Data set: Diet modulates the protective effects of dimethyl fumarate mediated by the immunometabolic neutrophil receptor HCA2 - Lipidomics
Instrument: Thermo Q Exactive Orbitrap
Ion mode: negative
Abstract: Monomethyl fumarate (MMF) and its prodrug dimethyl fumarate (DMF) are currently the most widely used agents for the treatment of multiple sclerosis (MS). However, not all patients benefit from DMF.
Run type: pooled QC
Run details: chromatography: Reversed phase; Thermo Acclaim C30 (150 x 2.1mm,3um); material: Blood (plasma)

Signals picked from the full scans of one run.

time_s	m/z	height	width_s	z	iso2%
2164	770.520	1.1e5	365	-	-
2164	438.099	1.1e5	474	1	-
2164	678.394	1.1e5	277	1	-
2164	366.905	9.4e4	10	1	-
2164	788.522	9.0e4	55	-	-
2164	514.800	8.2e4	62	-	-
2164	706.426	7.7e4	90	-	-
2164	690.448	7.5e4	14	-	-
2164	674.725	6.7e4	10	-	-
2164	553.839	6.0e4	10	-	-
2164	696.397	5.3e4	29	-	-
2164	488.829	5.3e4	71	-	-
2164	718.480	4.6e4	60	1	-
2164	790.521	4.3e4	40	-	-
2164	910.771	4.3e4	93	-	-
2164	656.716	4.2e4	13	-	-
2164	380.921	4.0e4	43	-	-
2164	842.784	4.0e4	74	-	-
2164	882.645	3.8e4	16	-	-
2164	721.840	3.7e4	9	-	-
2164	729.512	3.6e4	62	-	-
2174	861.827	3.8e4	76	-	-
2181	575.864	5.0e4	322	-	-
2186	732.460	1.4e5	172	-	-
2186	677.400	1.2e5	488	-	-
2186	715.460	9.6e4	234	-	-
2186	650.363	6.4e4	32	-	-
2186	624.804	6.2e4	128	-	-
2186	672.446	5.8e4	50	-	-
2186	762.489	4.3e4	89	1	-
2186	569.854	3.9e4	41	-	-
2187	704.428	1.8e5	599	1	-
2187	798.551	7.9e4	532	1	-
2187	428.070	7.6e4	301	-	-
2187	728.509	7.0e4	32	-	-
2187	734.458	5.5e4	99	-	-
2187	728.473	5.0e4	10	1	-
2187	502.845	4.7e4	59	-	-
2187	789.525	4.3e4	51	-	-
2201	847.814	6.8e4	62	-	-
2201	1160.831	6.3e4	16	-	-
2201	1092.843	6.1e4	16	-	-
2201	503.882	4.5e4	16	-	-
2204	670.901	6.2e5	10	1	-
2204	806.876	6.1e5	10	1	-
2204	1132.797	5.5e5	9	1	-
2204	874.864	5.4e5	10	1	-
2204	452.923	4.9e5	9	-	-
2204	942.851	4.7e5	10	1	-
2204	534.926	4.5e5	49	1	-
2204	1200.786	4.0e5	9	-	-
2204	1010.840	3.8e5	10	1	-
2204	1078.826	3.8e5	9	1	-
2204	1146.814	3.6e5	9	1	-
2204	1268.772	3.6e5	9	1	-
2204	1336.758	2.8e5	9	1	-
2204	1214.802	2.7e5	9	1	-
2204	1071.818	2.6e5	9	-	-
2204	969.837	2.5e5	9	-	-
2204	1418.761	2.5e5	9	-	-
2204	1037.825	2.5e5	9	-	-
2204	1030.816	2.4e5	10	1	-
2204	1003.832	2.3e5	12	-	-
2204	1350.775	2.3e5	9	-	-
2204	962.829	2.3e5	9	-	-
2204	1275.781	2.1e5	10	-	-
2204	384.935	2.0e5	10	-	-
2204	765.874	2.0e5	9	-	-
2204	758.866	2.0e5	9	-	-
2204	1282.788	2.0e5	9	1	-
2204	1105.812	2.0e5	12	1	-
2204	316.947	1.9e5	11	-	-
2204	935.843	1.9e5	9	-	-
2204	466.938	1.8e5	10	-	-
2204	894.842	1.8e5	9	-	-
2204	799.868	1.8e5	9	-	-
2204	901.850	1.7e5	9	-	-
2204	867.856	1.7e5	9	-	-
2204	1486.748	1.7e5	12	-	-
2204	826.854	1.7e5	9	-	-
2204	833.862	1.7e5	9	-	-
2204	1098.804	1.6e5	11	-	-
2204	1404.746	1.6e5	9	-	-
2204	1309.775	1.5e5	8	-	-
2204	1044.833	1.4e5	8	-	-
2204	1472.733	1.4e5	12	-	-
2204	532.020	1.4e5	13	1	-
2204	1234.778	1.3e5	12	-	-
2204	976.845	1.3e5	9	-	-
2204	1180.808	1.2e5	9	-	-
2204	1038.326	1.2e5	9	-	-
2204	690.880	1.2e5	9	-	-
2204	1112.821	1.2e5	12	-	-
2204	752.904	1.2e5	12	-	-
2204	616.929	1.1e5	32	-	-
2204	537.768	1.1e5	12	-	-
2204	731.881	1.1e5	11	-	-
2204	888.880	1.1e5	15	-	-
2204	820.893	1.1e5	235	-	-
2204	1004.333	1.1e5	7	-	-
